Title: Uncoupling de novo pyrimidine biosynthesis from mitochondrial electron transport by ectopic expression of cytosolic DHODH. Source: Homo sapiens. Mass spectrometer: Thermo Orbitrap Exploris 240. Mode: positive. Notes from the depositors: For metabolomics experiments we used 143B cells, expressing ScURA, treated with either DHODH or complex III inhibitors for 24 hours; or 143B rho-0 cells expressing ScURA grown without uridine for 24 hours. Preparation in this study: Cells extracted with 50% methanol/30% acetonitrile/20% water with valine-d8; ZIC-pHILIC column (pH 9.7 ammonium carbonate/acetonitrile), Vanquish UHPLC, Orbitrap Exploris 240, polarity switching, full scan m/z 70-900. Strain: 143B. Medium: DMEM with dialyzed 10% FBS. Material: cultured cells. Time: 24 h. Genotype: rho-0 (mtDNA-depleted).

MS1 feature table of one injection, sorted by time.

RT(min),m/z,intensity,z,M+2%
3.50,219.033,6.3e4,-,-
3.50,286.238,5.6e4,-,-
3.52,166.090,4.8e5,-,-
3.52,131.049,2.3e5,-,-
3.52,421.138,1.3e5,-,-
3.52,377.174,1.2e5,-,-
3.52,212.088,9.1e4,-,-
3.52,120.078,8.9e4,-,-
3.52,719.578,7.9e4,-,-
3.52,166.078,7.6e4,-,-
3.52,556.363,6.0e4,-,-
3.52,478.255,5.7e4,-,-
3.54,210.050,7.2e5,1,-
3.54,149.060,4.7e5,-,-
3.54,190.086,2.1e5,-,-
3.54,214.099,1.1e5,-,-
3.54,120.083,7.8e4,-,-
3.54,409.067,6.0e4,-,-
3.54,552.164,5.8e4,-,-
3.55,121.084,8.5e5,-,-
3.55,237.087,3.8e5,1,-
3.55,274.176,3.5e5,-,-
3.55,259.069,1.5e5,-,-
3.55,332.170,1.2e5,-,-
3.55,213.095,8.2e4,-,-
3.55,361.075,7.3e4,-,-
3.55,353.147,6.3e4,-,-
3.57,203.103,7.0e5,1,-
3.57,404.218,5.0e5,1,-
3.57,188.068,3.0e5,-,-
3.57,167.083,2.8e5,1,-
3.57,186.076,2.3e5,-,-
3.57,167.088,1.7e5,-,-
3.57,107.049,1.0e5,-,-
3.57,207.113,9.9e4,-,-
3.57,331.002,7.6e4,-,-
3.57,371.193,7.3e4,-,-
3.57,459.285,6.5e4,-,-
3.57,184.118,6.1e4,-,-
3.57,295.028,6.1e4,-,-
3.57,239.100,5.5e4,-,-
3.57,209.069,5.2e4,-,-
3.58,166.091,5.1e5,-,-
3.58,195.123,4.7e5,-,-
3.58,384.177,9.2e4,-,-
3.60,166.082,5.3e5,-,-
3.60,103.054,2.7e5,-,-
3.60,166.095,1.2e5,-,-
3.60,212.090,1.0e5,-,-
3.60,227.139,8.7e4,-,-
3.60,150.063,7.1e4,-,-
3.60,244.064,6.6e4,-,-
3.60,339.621,6.4e4,-,-
3.60,289.237,5.4e4,-,-
3.60,785.589,5.1e4,-,-
3.61,171.149,6.2e5,-,-
3.61,167.084,2.3e5,-,-
3.61,166.116,7.8e4,-,-
3.61,735.573,6.1e4,-,-
3.61,548.297,5.6e4,-,-
3.63,178.006,9.4e4,-,-
3.66,139.098,9.6e4,-,-
3.67,344.089,2.9e5,1,-
3.67,107.967,1.6e5,-,-
3.67,446.219,5.4e4,-,-
3.69,330.060,9.9e4,-,-
3.69,281.140,6.2e4,-,-
3.69,114.055,6.0e4,-,-
3.69,360.063,5.5e4,-,-
3.69,530.143,5.0e4,-,-
3.71,322.107,3.5e5,-,-
3.71,319.055,1.6e5,-,-
3.72,119.070,6.5e4,-,-
3.74,258.991,1.1e5,-,-
3.75,114.066,7.8e4,-,-
3.77,228.098,6.4e5,1,-
3.78,239.106,1.5e5,-,-
3.80,130.050,8.2e5,-,-
3.80,88.076,8.2e5,-,-
3.80,221.092,6.9e4,-,-
3.80,161.092,6.7e4,-,-
3.81,261.088,6.4e4,-,-
3.83,187.108,5.6e5,-,-
3.88,261.121,2.3e5,-,-
3.89,190.107,7.8e5,-,-
3.91,188.111,5.1e4,-,-
3.94,217.118,3.6e5,-,-
3.94,310.140,5.4e4,-,-
3.96,325.038,2.4e5,-,-
3.97,174.014,4.7e5,-,-
3.97,385.102,2.4e5,-,-
3.99,536.126,8.1e4,-,-
3.99,185.064,5.8e4,-,-
4.00,303.056,3.5e5,1,-
4.00,129.102,1.4e5,-,-
4.00,459.170,1.1e5,-,-
4.00,140.986,6.1e4,-,-
4.02,476.063,6.6e4,-,-
4.02,454.081,5.2e4,-,-
4.03,103.087,5.3e5,-,-
4.03,98.071,2.4e5,-,-
4.03,101.071,1.4e5,-,-
4.03,213.094,6.3e4,-,-
4.03,259.052,4.9e4,-,-
4.05,184.060,5.3e5,-,-
4.05,202.071,2.7e5,1,-
4.05,194.118,2.4e5,-,-
4.05,452.167,2.0e5,-,-
4.05,201.087,1.7e5,-,-
4.05,84.044,1.3e5,-,-
4.05,131.053,9.1e4,-,-
4.05,327.166,6.4e4,-,-
4.06,190.107,8.2e5,-,-
4.06,212.099,1.9e5,-,-
4.06,322.161,1.1e5,-,-
4.06,173.092,5.6e4,-,-
4.06,307.185,5.4e4,-,-
4.06,365.207,5.2e4,-,-
4.08,132.099,4.5e5,1,-
4.08,191.103,7.4e4,-,-
4.10,257.053,5.0e5,1,-
4.10,263.061,2.0e5,-,-
4.10,474.149,8.1e4,-,-
4.10,132.123,6.8e4,-,-
4.10,220.095,6.6e4,-,-
4.11,350.192,2.2e5,-,-
4.11,132.092,5.7e4,-,-
4.11,414.086,5.3e4,-,-
4.13,209.092,1.7e5,-,-
4.13,788.613,6.7e4,-,-
4.13,225.085,6.3e4,-,-
4.14,522.379,6.3e4,-,-
4.14,319.116,5.5e4,-,-
4.14,219.105,5.3e4,-,-
4.16,173.128,9.4e4,-,-
4.16,784.586,8.9e4,-,-
4.16,334.222,5.9e4,-,-
4.16,310.176,5.3e4,-,-
4.17,133.099,2.1e5,-,-
4.17,772.585,6.0e4,-,-
4.17,692.559,5.0e4,-,-
4.19,190.107,8.1e5,-,-
4.19,132.098,4.2e5,-,-
4.19,134.106,2.4e5,-,-
4.19,226.926,5.7e4,-,-
4.19,476.307,5.3e4,-,-
4.20,204.123,9.5e5,1,-
4.20,444.270,7.1e4,-,-
4.20,132.122,6.6e4,-,-
4.20,730.538,5.5e4,-,-
4.22,200.237,1.3e5,-,-
4.27,163.079,1.5e5,-,-
4.27,300.121,1.2e5,-,-
4.30,86.098,1.4e5,-,-
4.31,130.159,1.1e6,1,-
4.31,209.092,1.0e6,-,-
4.31,116.071,1.7e5,-,-
4.38,220.118,1.3e5,-,-
4.38,172.060,9.0e4,-,-
4.39,189.087,5.7e5,1,-
4.39,192.065,3.4e5,-,-
4.39,211.069,2.3e5,-,-
4.41,212.089,1.1e5,-,-
4.41,267.109,5.4e4,-,-
4.42,195.123,4.6e5,-,-
4.42,132.098,3.2e5,-,-
4.42,253.056,5.8e4,-,-
4.42,280.139,5.3e4,-,-
4.44,231.074,1.3e5,-,-
4.45,127.073,1.4e5,-,-
4.45,192.024,1.1e5,-,-
4.45,217.107,8.7e4,-,-
4.45,403.112,6.0e4,-,-
4.47,118.086,3.9e5,1,-
4.47,210.095,1.5e5,-,-
4.47,343.190,7.5e4,-,-
4.48,746.571,8.9e4,-,-
4.48,193.143,5.6e4,-,-
4.48,133.086,5.2e4,-,-
4.50,117.139,1.2e5,-,-
4.50,212.088,9.0e4,-,-
4.52,132.106,4.4e5,-,-
4.52,212.099,2.5e5,-,-
4.52,734.570,1.1e5,-,-
4.52,425.301,9.1e4,-,-
4.52,212.103,8.7e4,-,-
4.52,387.154,6.7e4,-,-
4.55,176.066,2.7e5,-,-
4.55,185.048,8.3e4,-,-
4.56,370.234,6.4e5,1,-
4.56,329.142,6.3e4,-,-
4.58,133.032,3.4e5,-,-
4.58,210.079,5.4e4,-,-
4.59,190.107,8.0e5,-,-
4.59,319.055,8.1e4,-,-
4.59,514.312,7.7e4,-,-
4.59,80.050,5.1e4,-,-
4.61,69.070,2.0e5,-,-
4.62,137.046,6.6e4,-,-
4.64,389.203,8.0e4,-,-
